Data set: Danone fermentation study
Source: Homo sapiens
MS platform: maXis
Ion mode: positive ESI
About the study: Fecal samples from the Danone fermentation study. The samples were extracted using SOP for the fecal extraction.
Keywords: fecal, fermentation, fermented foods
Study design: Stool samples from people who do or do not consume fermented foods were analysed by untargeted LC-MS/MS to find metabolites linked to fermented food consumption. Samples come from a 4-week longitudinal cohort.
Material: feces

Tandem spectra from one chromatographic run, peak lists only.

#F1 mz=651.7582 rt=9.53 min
(185.8856,4),
(216.9269,3),
(226.9564,9),
(337.0411,3),
(337.1063,69),
(338.1042,6),
(503.3231,2),
(506.3351,3),
(514.9535,2),
(543.0533,3),
(575.7614,3),
(598.4139,3),
(624.8778,3),
(628.0726,4),
(628.4168,10),
(628.7629,93),
(628.9404,4),
(629.0968,100),
(629.3340,3),
(629.4341,56),
(629.6972,2),
(629.7590,25),
(630.1017,14),
(636.7438,3),
(641.1050,3),
(648.0967,5),
(648.4274,13),
(649.4133,3)

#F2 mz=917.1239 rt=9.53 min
(99.0803,8),
(117.0909,4),
(157.1249,3),
(158.9636,4),
(175.1293,3),
(186.1236,6),
(215.1426,3),
(226.9506,8),
(233.1764,4),
(273.1854,8),
(331.2258,4),
(447.2914,4),
(505.3350,2),
(505.3638,3),
(563.3755,10),
(621.4172,5),
(679.4613,5),
(737.5116,3),
(795.5407,5),
(892.6080,5),
(893.6167,6),
(894.1245,10),
(894.6185,5),
(895.1143,5),
(914.1472,6),
(914.6422,9),
(915.6199,11),
(917.1297,100)

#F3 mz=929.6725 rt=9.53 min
(81.0321,17),
(117.0930,17),
(158.9634,18),
(226.9501,42),
(255.1597,17),
(313.1961,12),
(389.2703,12),
(445.2759,18),
(447.2894,23),
(505.3250,16),
(506.3368,14),
(561.3649,14),
(563.3715,28),
(621.4168,30),
(677.4611,12),
(679.4650,37),
(680.4592,17),
(719.4987,14),
(735.4922,17),
(737.5029,26),
(738.4925,11),
(795.5412,32),
(843.5660,13),
(853.6014,18),
(854.5789,15),
(901.6033,16),
(911.6274,18),
(929.6753,100)

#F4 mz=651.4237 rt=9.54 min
(175.0328,2),
(216.9243,2),
(226.9462,6),
(311.9306,2),
(337.1046,62),
(338.1058,9),
(339.1088,2),
(362.9258,3),
(628.0862,5),
(628.4292,9),
(628.6638,2),
(628.7628,97),
(628.8331,3),
(628.9098,3),
(628.9716,2),
(629.0958,100),
(629.3732,2),
(629.4333,72),
(629.7632,30),
(630.1039,9),
(630.4348,6),
(630.7764,2),
(647.7585,2),
(648.0999,2),
(648.4420,8),
(649.0938,2),
(649.3981,2),
(649.4456,4)

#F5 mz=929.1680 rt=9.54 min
(87.0455,14),
(117.0913,16),
(157.1213,25),
(218.9167,12),
(226.9522,15),
(331.2041,16),
(389.2504,24),
(447.2912,22),
(505.3394,32),
(506.3408,17),
(563.3719,45),
(619.4075,15),
(621.4198,30),
(622.4328,19),
(677.4351,14),
(679.4639,35),
(680.4581,16),
(737.4985,50),
(738.5113,20),
(795.5508,29),
(844.5944,12),
(851.5718,11),
(853.5893,17),
(854.5980,14),
(909.6080,13),
(911.6337,12),
(927.2006,12),
(929.1707,100)

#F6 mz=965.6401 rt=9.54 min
(158.9635,4),
(216.9229,2),
(226.9531,4),
(252.8829,2),
(255.1478,2),
(320.8649,3),
(566.9020,2),
(626.8385,2),
(661.4476,2),
(902.0910,4),
(930.6407,9),
(931.1378,8),
(931.5416,3),
(931.6461,100),
(932.1489,95),
(932.4526,2),
(932.6511,65),
(932.9600,2),
(933.1498,27),
(933.4483,2),
(933.6530,5),
(934.1727,4),
(950.1498,2),
(961.0300,2),
(961.1594,2),
(961.6501,3),
(962.1282,2),
(965.6522,4)

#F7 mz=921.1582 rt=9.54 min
(81.0308,6),
(101.0989,7),
(117.0927,15),
(157.1215,6),
(186.1239,9),
(215.1471,6),
(226.9525,10),
(273.1883,9),
(331.2339,5),
(331.7281,5),
(389.2506,8),
(447.2944,5),
(505.3293,5),
(563.3774,6),
(621.4230,8),
(677.4438,5),
(679.4661,8),
(737.5077,5),
(795.5443,5),
(893.6273,7),
(894.0825,5),
(894.1343,5),
(894.6320,7),
(916.6258,25),
(917.1229,100),
(917.6259,62),
(918.1241,33),
(918.6270,7)

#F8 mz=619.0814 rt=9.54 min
(81.0325,12),
(90.9758,8),
(99.0795,14),
(157.1041,13),
(175.1279,18),
(186.1253,13),
(216.9226,10),
(244.1667,13),
(247.8322,13),
(248.1627,11),
(273.1862,9),
(331.2132,16),
(351.2252,14),
(380.2502,22),
(389.2556,21),
(409.2655,19),
(438.2888,30),
(438.7882,15),
(447.2947,14),
(467.3094,28),
(467.8059,12),
(495.3212,9),
(505.3259,9),
(554.3733,8),
(561.3639,9),
(563.3830,8),
(617.4055,18),
(619.0812,100)

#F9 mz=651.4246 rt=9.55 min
(158.9651,2),
(184.8892,2),
(226.9508,4),
(243.9449,3),
(276.9548,2),
(337.1043,48),
(338.1066,12),
(362.9271,2),
(447.8961,4),
(628.0977,5),
(628.4218,4),
(628.4877,2),
(628.7641,100),
(628.9125,2),
(629.0980,92),
(629.2719,3),
(629.4341,63),
(629.7625,29),
(630.1025,9),
(647.3649,2),
(647.4236,2),
(648.1224,4),
(648.3850,5),
(648.4431,7),
(648.7805,4),
(649.3873,4),
(649.4267,3),
(649.4565,3)

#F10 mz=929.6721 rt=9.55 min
(117.0906,11),
(175.1293,10),
(198.1205,10),
(226.9507,33),
(233.1749,10),
(362.9171,11),
(389.2523,22),
(429.2820,9),
(447.2913,21),
(448.3024,13),
(505.3377,16),
(506.3430,11),
(561.3665,10),
(563.3712,22),
(564.3875,10),
(621.4221,26),
(622.4202,13),
(679.4646,32),
(680.4669,11),
(737.5015,37),
(795.5523,22),
(796.5554,21),
(853.5778,12),
(901.5917,19),
(902.1179,9),
(911.6141,12),
(925.1143,12),
(929.6722,100)

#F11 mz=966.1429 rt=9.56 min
(158.9636,5),
(226.9505,7),
(252.8788,2),
(273.1737,2),
(338.1105,2),
(362.9250,3),
(430.9148,3),
(566.8878,3),
(930.6348,2),
(931.1547,3),
(931.3810,2),
(931.4984,4),
(931.6479,89),
(931.7668,2),
(931.8989,1),
(932.1515,100),
(932.4825,1),
(932.6508,52),
(932.8041,2),
(932.8788,2),
(933.1538,25),
(933.2662,2),
(933.6511,9),
(943.1590,2),
(961.6564,5),
(962.6826,3),
(963.7135,2),
(966.1508,3)

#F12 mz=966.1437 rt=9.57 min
(226.9501,10),
(337.1058,7),
(338.1128,3),
(362.9238,2),
(430.9132,2),
(498.9070,2),
(566.8917,2),
(634.8676,3),
(647.3653,2),
(901.5939,2),
(930.6364,4),
(931.0649,2),
(931.1265,4),
(931.2773,2),
(931.4796,3),
(931.5206,3),
(931.6476,100),
(931.9897,2),
(932.1471,86),
(932.5108,3),
(932.6511,40),
(932.7596,2),
(933.1498,23),
(933.6533,5),
(934.1525,6),
(961.6572,2),
(962.1545,3),
(966.1362,7)

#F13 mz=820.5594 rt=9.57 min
(158.9651,8),
(216.9269,5),
(226.9208,4),
(226.9524,11),
(284.8147,3),
(302.8075,3),
(344.8255,4),
(544.3706,4),
(663.6541,4),
(685.4448,5),
(751.5116,5),
(768.5280,4),
(769.0296,5),
(769.5284,4),
(777.5295,4),
(785.5408,6),
(786.0259,6),
(786.4746,3),
(795.8853,4),
(797.5518,10),
(798.0516,5),
(799.5266,3),
(816.0621,4),
(817.6923,4),
(818.0638,4),
(818.5797,17),
(818.6675,4),
(820.5543,100)

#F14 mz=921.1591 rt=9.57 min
(99.0806,8),
(101.0955,10),
(117.0908,7),
(157.1219,13),
(175.1327,8),
(215.1426,7),
(216.9199,9),
(226.9500,13),
(302.2054,8),
(331.2383,9),
(389.2587,10),
(447.2965,7),
(505.3472,9),
(563.3947,8),
(677.9935,7),
(679.4673,12),
(737.4965,14),
(789.9906,9),
(795.5413,8),
(853.5919,8),
(894.1353,11),
(916.6321,36),
(917.1301,100),
(917.5465,8),
(917.6243,52),
(918.1321,22),
(918.6250,8),
(919.2938,8)

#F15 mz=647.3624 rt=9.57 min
(118.0947,3),
(158.9628,4),
(224.1750,3),
(226.9532,9),
(243.9460,6),
(287.1905,3),
(337.1040,45),
(337.2843,4),
(394.8992,3),
(489.2678,3),
(543.8868,3),
(611.4359,3),
(624.1449,3),
(628.1058,4),
(628.4302,3),
(628.7670,100),
(629.0978,97),
(629.2162,6),
(629.4312,40),
(629.5293,4),
(629.6750,3),
(629.7626,7),
(630.0845,5),
(643.7834,10),
(644.1046,3),
(644.4349,5),
(644.7822,4),
(647.3668,31)

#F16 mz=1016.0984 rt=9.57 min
(90.9775,3),
(158.9647,9),
(226.9532,16),
(265.9671,3),
(299.1215,3),
(336.9249,3),
(337.8478,4),
(352.9008,4),
(362.9050,3),
(465.2417,3),
(709.8562,3),
(742.4995,3),
(759.2537,3),
(811.5514,3),
(865.7181,3),
(930.6350,3),
(930.6765,4),
(931.0627,3),
(931.1245,4),
(931.6481,100),
(932.1508,84),
(932.6528,35),
(933.1548,28),
(933.6630,14),
(967.6404,3),
(992.6004,4),
(1011.1731,4),
(1012.6557,5)

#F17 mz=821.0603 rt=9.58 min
(90.9763,4),
(157.1249,2),
(216.9157,5),
(218.9213,3),
(226.9510,17),
(255.1573,3),
(285.8143,2),
(296.1894,2),
(300.9123,3),
(352.9090,2),
(447.9053,6),
(488.8788,3),
(515.8928,3),
(768.5234,3),
(785.5115,6),
(787.0350,3),
(797.5508,5),
(798.0629,4),
(798.5516,3),
(800.4877,3),
(801.0380,2),
(813.0773,3),
(817.9741,4),
(818.0251,2),
(818.0781,4),
(818.5872,10),
(819.0204,4),
(821.0558,100)

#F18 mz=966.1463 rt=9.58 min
(158.9648,3),
(185.8863,3),
(216.9243,3),
(226.9527,12),
(294.9324,2),
(388.8459,2),
(420.8897,2),
(498.9048,2),
(921.5967,1),
(922.6429,2),
(930.6405,5),
(931.1087,5),
(931.6479,100),
(931.8207,2),
(931.8665,2),
(932.0377,5),
(932.1498,76),
(932.4179,2),
(932.4876,2),
(932.6549,50),
(932.8383,2),
(933.1484,21),
(933.6507,8),
(934.1555,4),
(934.6443,2),
(962.1543,4),
(963.1796,3),
(966.1371,5)

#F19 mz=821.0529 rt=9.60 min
(217.1087,2),
(226.9546,11),
(362.9369,4),
(420.8819,7),
(430.9095,3),
(452.9668,3),
(515.8828,4),
(566.8921,3),
(622.7155,3),
(629.0853,3),
(655.5513,3),
(763.5125,3),
(769.5165,3),
(793.5231,3),
(797.5533,7),
(798.0427,8),
(798.5564,7),
(811.6260,2),
(816.5280,3),
(817.0789,4),
(817.5675,3),
(817.6811,3),
(818.0848,11),
(818.5319,3),
(818.5861,9),
(819.0668,6),
(819.4988,5),
(821.0569,100)

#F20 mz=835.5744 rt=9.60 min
(158.9666,18),
(200.9512,10),
(226.9508,87),
(248.1643,7),
(336.9177,6),
(362.9289,15),
(383.2574,9),
(386.9303,6),
(430.9104,10),
(487.2530,5),
(498.9021,7),
(525.8547,6),
(554.7488,8),
(566.8757,9),
(575.5748,5),
(628.7709,5),
(641.4196,5),
(702.8690,9),
(726.3585,7),
(783.1920,13),
(783.5303,8),
(783.8615,6),
(796.6419,6),
(814.5574,5),
(831.5578,6),
(833.5620,12),
(833.6313,6),
(835.5766,100)

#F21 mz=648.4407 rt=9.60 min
(158.9629,4),
(226.9287,4),
(226.9520,8),
(337.1030,58),
(338.1036,7),
(447.8976,4),
(560.4680,4),
(575.3702,3),
(611.3896,4),
(628.0944,4),
(628.4125,5),
(628.7618,100),
(629.0946,88),
(629.3094,4),
(629.4315,56),
(629.7666,26),
(630.4268,4),
(641.7914,3),
(645.1115,5),
(645.4570,5),
(646.4368,12),
(646.5717,3),
(646.7690,3),
(646.9345,6),
(648.4387,37)

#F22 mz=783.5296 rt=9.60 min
(87.0453,6),
(158.9638,5),
(226.9489,20),
(243.9371,5),
(244.1657,5),
(313.6783,4),
(373.2527,4),
(430.9129,4),
(577.3696,4),
(629.4426,5),
(737.7127,5),
(757.5176,4),
(761.1711,6),
(762.5004,6),
(762.6199,4),
(763.8621,6),
(764.5162,4),
(770.4999,4),
(772.2017,5),
(779.5120,11),
(780.5167,9),
(781.1979,8),
(781.4666,6),
(781.5449,21),
(782.0226,4),
(783.5277,100)

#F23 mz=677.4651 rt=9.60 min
(158.9645,6),
(200.9381,4),
(200.9604,6),
(218.9275,5),
(226.9501,11),
(337.1053,51),
(338.1015,7),
(362.9281,7),
(365.1342,100),
(366.1407,13),
(504.9110,5),
(510.8844,5),
(609.4397,7),
(628.7656,23),
(629.0983,17),
(629.4408,19),
(631.4086,7),
(640.4088,10),
(640.4553,7),
(640.9517,7),
(670.0562,10),
(674.4675,8),
(674.8145,6),
(675.1816,8),
(675.4489,24),
(675.6935,6),
(675.9597,11),
(677.4658,48)

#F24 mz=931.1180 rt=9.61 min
(87.0434,2),
(213.1095,2),
(226.9516,7),
(233.1723,2),
(337.1058,3),
(447.2924,3),
(506.3439,3),
(563.3735,2),
(588.5607,2),
(619.3980,3),
(621.4187,3),
(679.4563,5),
(737.4983,4),
(738.5062,3),
(795.5536,2),
(853.5922,2),
(878.5887,2),
(901.5990,5),
(902.1053,3),
(907.6205,8),
(908.1222,10),
(908.6313,6),
(928.1428,9),
(928.5850,2),
(928.6442,6),
(928.7706,2),
(929.1641,27),
(931.1212,100)

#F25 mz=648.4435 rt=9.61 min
(89.0595,3),
(117.0923,7),
(156.1015,4),
(158.9625,10),
(173.0208,3),
(216.9175,4),
(226.9518,5),
(243.9385,4),
(247.1672,3),
(337.0056,3),
(337.1047,97),
(338.1042,13),
(447.2878,4),
(447.8964,3),
(623.8183,3),
(625.0549,4),
(628.0887,11),
(628.3887,5),
(628.7626,100),
(629.0946,76),
(629.1549,5),
(629.2108,6),
(629.4335,34),
(629.7684,13),
(646.4387,18),
(646.7650,4),
(646.9357,16),
(648.4426,90)

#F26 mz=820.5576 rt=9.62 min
(158.9613,5),
(175.1388,3),
(216.9204,5),
(226.9540,13),
(239.1688,3),
(352.8507,3),
(362.9264,3),
(389.2890,3),
(458.2079,3),
(559.3658,3),
(586.4486,3),
(588.5493,3),
(682.4576,3),
(769.5259,7),
(785.4901,3),
(796.1501,3),
(797.5493,3),
(798.0590,15),
(798.5584,9),
(799.5225,3),
(816.5652,4),
(816.8937,5),
(817.1023,3),
(817.1866,3),
(817.6345,6),
(818.0844,10),
(818.5880,7),
(820.5544,100)

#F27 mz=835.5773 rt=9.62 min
(90.9773,9),
(158.9655,8),
(176.1384,3),
(216.9203,4),
(226.9516,52),
(228.9639,3),
(264.9785,3),
(280.1973,3),
(362.8773,3),
(362.9273,12),
(430.9193,11),
(498.8962,10),
(528.3650,4),
(566.8873,10),
(634.8625,8),
(666.8103,4),
(669.1838,4),
(706.8145,5),
(814.5550,7),
(815.0554,7),
(820.3240,4),
(823.9096,4),
(831.0453,4),
(833.0980,6),
(833.2864,4),
(833.4890,5),
(833.5347,6),
(835.5777,100)

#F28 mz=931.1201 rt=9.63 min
(87.0447,4),
(158.9652,2),
(216.9209,2),
(226.9490,4),
(313.2017,2),
(563.3820,3),
(621.4205,2),
(679.4600,2),
(737.5033,2),
(738.4926,1),
(795.5452,2),
(853.5882,2),
(879.1042,1),
(884.6163,1),
(902.1072,1),
(907.6219,7),
(908.1199,6),
(908.6246,6),
(909.1211,2),
(921.1616,2),
(928.0225,1),
(928.1418,7),
(928.6390,9),
(929.0801,1),
(929.1629,16),
(929.5419,2),
(931.1235,100)

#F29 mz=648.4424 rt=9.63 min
(226.9496,4),
(247.8310,5),
(271.1592,3),
(310.8275,2),
(337.1049,56),
(338.1093,7),
(362.9268,3),
(379.9319,2),
(380.2312,3),
(438.2893,3),
(563.3627,2),
(604.6118,2),
(611.3990,4),
(628.4095,5),
(628.7616,42),
(628.9791,3),
(629.0099,3),
(629.0977,43),
(629.4316,28),
(629.7549,7),
(630.0737,3),
(646.4335,15),
(646.7678,6),
(646.9418,3),
(648.4433,100)

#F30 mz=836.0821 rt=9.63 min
(81.0693,3),
(90.9779,5),
(117.0926,5),
(158.9640,15),
(226.9505,50),
(235.1336,3),
(244.1067,3),
(324.8887,4),
(336.9255,3),
(362.9236,14),
(430.9117,13),
(467.0071,3),
(498.8982,10),
(559.3864,3),
(566.8972,12),
(583.8903,3),
(765.5026,3),
(783.2000,7),
(783.5237,4),
(815.5524,4),
(833.1030,6),
(833.5439,6),
(833.5798,5),
(833.6750,5),
(833.8799,4),
(834.1001,4),
(834.2084,3),
(836.0805,100)

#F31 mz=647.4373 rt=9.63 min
(81.0315,5),
(90.9754,6),
(99.0814,7),
(215.1491,6),
(244.1672,5),
(329.1916,5),
(337.1038,55),
(338.1053,10),
(628.6830,6),
(628.7631,54),
(629.0931,40),
(629.4286,22),
(629.7712,10),
(645.4468,5),
(645.6072,5),
(647.4355,100)

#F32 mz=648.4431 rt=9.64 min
(117.0912,3),
(184.8971,2),
(186.1198,1),
(187.1308,1),
(226.9467,4),
(247.1587,2),
(305.8672,2),
(337.0057,2),
(337.1044,36),
(338.1109,5),
(362.9225,1),
(389.2569,2),
(438.2849,1),
(447.3014,1),
(447.9020,2),
(525.3527,1),
(591.2480,1),
(628.0891,2),
(628.4051,3),
(628.7611,20),
(629.0967,25),
(629.4297,11),
(629.7679,6),
(646.4221,4),
(646.9189,2),
(648.4423,100)

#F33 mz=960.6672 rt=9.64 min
(117.0914,6),
(198.1174,3),
(200.9525,2),
(216.9222,7),
(226.9532,7),
(315.2039,2),
(337.1002,5),
(352.8040,2),
(430.9167,2),
(473.0428,2),
(506.3614,2),
(624.8534,3),
(680.4664,2),
(737.5077,3),
(863.6077,2),
(872.5773,3),
(907.6223,3),
(930.6222,29),
(931.1218,14),
(931.6404,15),
(932.1500,25),
(932.6548,14),
(957.3144,2),
(957.6763,9),
(958.1861,5),
(958.3303,3),
(958.6882,5),
(960.6652,100)

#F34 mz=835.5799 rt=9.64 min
(87.0426,5),
(99.0792,5),
(158.9641,15),
(173.0778,3),
(215.0715,3),
(216.9223,5),
(226.9512,42),
(294.9250,3),
(362.9304,10),
(380.2398,5),
(407.2118,3),
(430.9160,13),
(496.3392,3),
(525.9045,3),
(530.8396,4),
(566.8924,3),
(634.8809,3),
(657.4463,4),
(770.8666,4),
(782.8372,5),
(783.2032,3),
(815.0046,4),
(815.0681,5),
(826.2214,3),
(833.1135,7),
(833.5960,4),
(833.8934,7),
(835.5760,100)

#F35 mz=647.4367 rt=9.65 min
(81.0318,5),
(175.1299,4),
(226.9522,15),
(227.8107,4),
(337.1043,40),
(338.1170,7),
(409.7736,4),
(447.2861,4),
(458.3234,4),
(496.3478,4),
(561.3663,6),
(563.3768,4),
(611.8998,4),
(626.4152,4),
(628.0598,6),
(628.4185,5),
(628.7636,24),
(629.0963,33),
(629.4302,21),
(644.3176,4),
(647.4366,100)

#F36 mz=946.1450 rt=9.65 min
(88.0496,6),
(158.9603,12),
(159.1369,7),
(163.0018,7),
(184.0670,8),
(184.8906,8),
(200.1221,6),
(226.9537,42),
(228.9563,7),
(243.1582,6),
(272.9746,6),
(430.9113,17),
(503.3487,7),
(516.9640,7),
(744.5018,8),
(828.5377,7),
(911.6433,7),
(919.2818,7),
(919.6121,12),
(922.6523,10),
(923.1340,11),
(923.6506,8),
(924.1340,12),
(925.2893,7),
(942.8692,7),
(944.5641,10),
(944.6326,45),
(946.1434,100)

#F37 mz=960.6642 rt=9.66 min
(158.9629,3),
(218.9242,2),
(226.9533,7),
(284.9166,1),
(298.9724,2),
(337.1065,4),
(430.9133,2),
(795.5521,3),
(796.7959,1),
(930.6176,16),
(930.6953,2),
(931.1161,11),
(931.6375,18),
(931.9483,2),
(932.1469,6),
(932.6472,9),
(933.1601,1),
(937.1442,2),
(938.6614,2),
(957.1687,2),
(957.2045,2),
(957.5997,1),
(957.6636,3),
(957.9985,1),
(958.1837,4),
(958.3305,2),
(958.6913,4),
(960.6664,100)

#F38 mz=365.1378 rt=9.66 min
(90.9774,12),
(129.9937,1),
(158.9613,8),
(159.9644,2),
(162.9788,1),
(167.0679,1),
(176.9705,1),
(184.8885,2),
(185.8732,1),
(221.0540,1),
(226.9526,9),
(227.9476,2),
(228.9682,1),
(243.0763,1),
(243.0998,1),
(317.2167,1),
(320.3031,1),
(320.8768,1),
(329.6544,1),
(361.9710,1),
(363.1673,1),
(363.2404,3),
(365.1349,100)

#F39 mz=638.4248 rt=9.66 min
(90.9756,5),
(115.0738,6),
(117.0894,15),
(158.9650,16),
(200.9501,11),
(226.9504,27),
(244.1713,7),
(247.8339,6),
(248.1608,10),
(294.9364,6),
(302.2050,7),
(312.1878,9),
(325.2123,7),
(337.1083,14),
(362.9312,22),
(381.7503,7),
(387.2388,7),
(389.2565,10),
(409.2625,7),
(430.9095,10),
(434.0921,7),
(437.2784,9),
(467.3018,8),
(496.3292,9),
(497.1989,5),
(564.3714,8),
(623.4483,6),
(638.4299,100)

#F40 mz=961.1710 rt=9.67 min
(186.1214,1),
(226.9520,5),
(337.1095,1),
(362.9337,2),
(420.8822,2),
(505.3277,1),
(624.8527,2),
(679.4612,1),
(796.5662,1),
(853.5730,1),
(907.6161,1),
(908.6198,1),
(930.6301,7),
(931.1218,8),
(931.6335,8),
(932.1396,7),
(932.6451,4),
(957.6678,2),
(958.0064,1),
(958.1960,6),
(958.3315,2),
(958.6911,3),
(958.7397,2),
(959.2048,3),
(959.3508,1),
(959.5507,1),
(959.6617,30),
(961.1706,100)

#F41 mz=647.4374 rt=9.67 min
(175.1369,5),
(186.1165,4),
(215.1461,3),
(247.8331,5),
(248.1658,3),
(255.1544,4),
(267.1789,4),
(337.1027,37),
(445.2759,3),
(447.2877,4),
(505.3416,4),
(561.3649,5),
(621.4194,5),
(628.7675,6),
(647.4395,100)

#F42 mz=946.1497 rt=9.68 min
(157.1250,3),
(186.1249,4),
(226.9519,17),
(232.9118,3),
(265.1302,3),
(338.0977,3),
(362.9240,4),
(374.2376,3),
(389.2672,5),
(430.9095,3),
(446.2808,3),
(669.4454,3),
(795.5417,3),
(797.5444,3),
(853.5828,3),
(854.5582,3),
(922.6505,5),
(923.1155,5),
(923.1533,5),
(923.6426,3),
(923.6859,7),
(943.1730,8),
(943.2938,4),
(943.6469,4),
(943.6925,5),
(944.5697,4),
(944.6262,7),
(946.1458,100)

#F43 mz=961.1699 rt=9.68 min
(117.0936,1),
(226.9518,4),
(337.1029,1),
(619.4099,1),
(621.4211,1),
(679.4590,1),
(737.5032,1),
(851.5454,1),
(908.0881,1),
(921.5804,1),
(930.6201,5),
(931.1288,6),
(931.5206,1),
(931.6376,5),
(932.1498,2),
(932.6597,1),
(933.1559,1),
(957.6780,2),
(957.8044,1),
(958.0202,1),
(958.1883,3),
(958.3216,1),
(958.6920,4),
(958.8782,1),
(959.1956,2),
(959.5201,1),
(959.6618,16),
(961.1697,100)

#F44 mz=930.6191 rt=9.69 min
(81.0310,1),
(87.0455,1),
(175.1311,1),
(226.9503,4),
(320.8577,1),
(343.2089,1),
(362.9268,1),
(371.2437,1),
(429.2896,1),
(430.9182,1),
(475.2893,1),
(563.4000,1),
(705.4314,1),
(795.5474,1),
(823.5563,1),
(850.0781,1),
(878.5922,1),
(879.1230,1),
(884.6108,1),
(907.6151,10),
(908.1218,12),
(908.6251,4),
(909.1040,2),
(909.1503,1),
(928.0795,2),
(928.1412,4),
(928.6463,4),
(930.6219,100)

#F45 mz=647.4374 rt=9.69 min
(81.0343,6),
(175.1325,3),
(186.1358,3),
(215.1439,4),
(226.9533,4),
(233.1695,4),
(247.8326,4),
(337.1084,26),
(389.2584,5),
(409.2733,5),
(438.2917,3),
(467.3122,4),
(503.3148,5),
(563.3761,4),
(563.4174,3),
(621.4254,7),
(628.7575,5),
(629.1025,5),
(647.4374,100)

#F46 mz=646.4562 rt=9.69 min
(117.0891,24),
(157.1245,22),
(226.9509,22),
(247.8321,42),
(248.1627,27),
(267.1759,46),
(306.2043,29),
(337.1057,100),
(409.7852,25),
(429.2872,24),
(487.3264,26),
(496.3261,40),
(505.3315,27),
(563.3762,24),
(619.4016,40),
(621.4276,23),
(622.4290,22),
(641.1147,25),
(644.4350,22)

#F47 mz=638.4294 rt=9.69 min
(99.0814,6),
(117.0915,12),
(157.1029,7),
(157.1233,7),
(158.9646,20),
(175.1328,8),
(215.1445,7),
(226.9527,40),
(273.1892,7),
(305.8728,12),
(313.2062,7),
(337.1062,6),
(343.2177,6),
(351.2285,7),
(362.9292,14),
(380.2351,6),
(409.2690,15),
(430.9194,8),
(438.2840,10),
(445.2756,6),
(447.2839,6),
(467.3075,10),
(495.8591,6),
(505.3345,6),
(526.1882,7),
(563.3756,6),
(622.7631,8),
(638.4294,100)

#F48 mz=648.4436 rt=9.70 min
(117.0907,1),
(186.1252,1),
(215.1475,1),
(226.9507,1),
(244.1668,1),
(267.1812,1),
(302.2087,1),
(305.8766,1),
(337.1047,5),
(338.1101,1),
(389.2559,1),
(409.2747,1),
(438.2877,1),
(447.2911,1),
(496.3291,1),
(621.4176,1),
(628.7628,1),
(629.0977,1),
(640.7812,1),
(646.4308,2),
(646.7931,1),
(648.4443,100)

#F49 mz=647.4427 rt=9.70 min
(117.0912,3),
(157.1034,5),
(226.9497,5),
(267.1827,4),
(325.2218,3),
(331.2086,3),
(337.1048,24),
(380.2469,5),
(447.2951,6),
(467.3127,5),
(503.3170,3),
(505.3315,6),
(553.3665,4),
(563.3790,4),
(619.4057,5),
(621.4122,5),
(629.0898,5),
(640.7858,3),
(647.4368,100)

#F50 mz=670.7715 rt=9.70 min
(87.0438,4),
(158.9631,7),
(226.9482,6),
(243.9421,4),
(362.9246,6),
(364.9323,3),
(365.1373,4),
(385.0155,3),
(470.9616,3),
(487.3280,4),
(525.7117,3),
(590.7798,3),
(647.4387,9),
(647.7722,9),
(648.1110,85),
(648.4431,100),
(648.5644,5),
(648.7791,63),
(649.0164,3),
(649.1152,14),
(649.1732,4),
(649.4526,5),
(649.5460,4),
(650.4277,3),
(667.4406,5),
(667.4843,3),
(667.7946,7),
(667.9337,4)

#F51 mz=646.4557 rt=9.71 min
(117.0898,39),
(186.1240,57),
(247.8286,61),
(267.1773,41),
(273.1869,33),
(305.8783,30),
(331.2119,32),
(337.1024,100),
(380.2466,50),
(387.2370,29),
(389.2561,75),
(447.2957,65),
(505.3335,53),
(525.8564,35),
(545.3698,30),
(563.3796,52),
(564.3801,33),
(621.4200,57),
(628.0735,31)
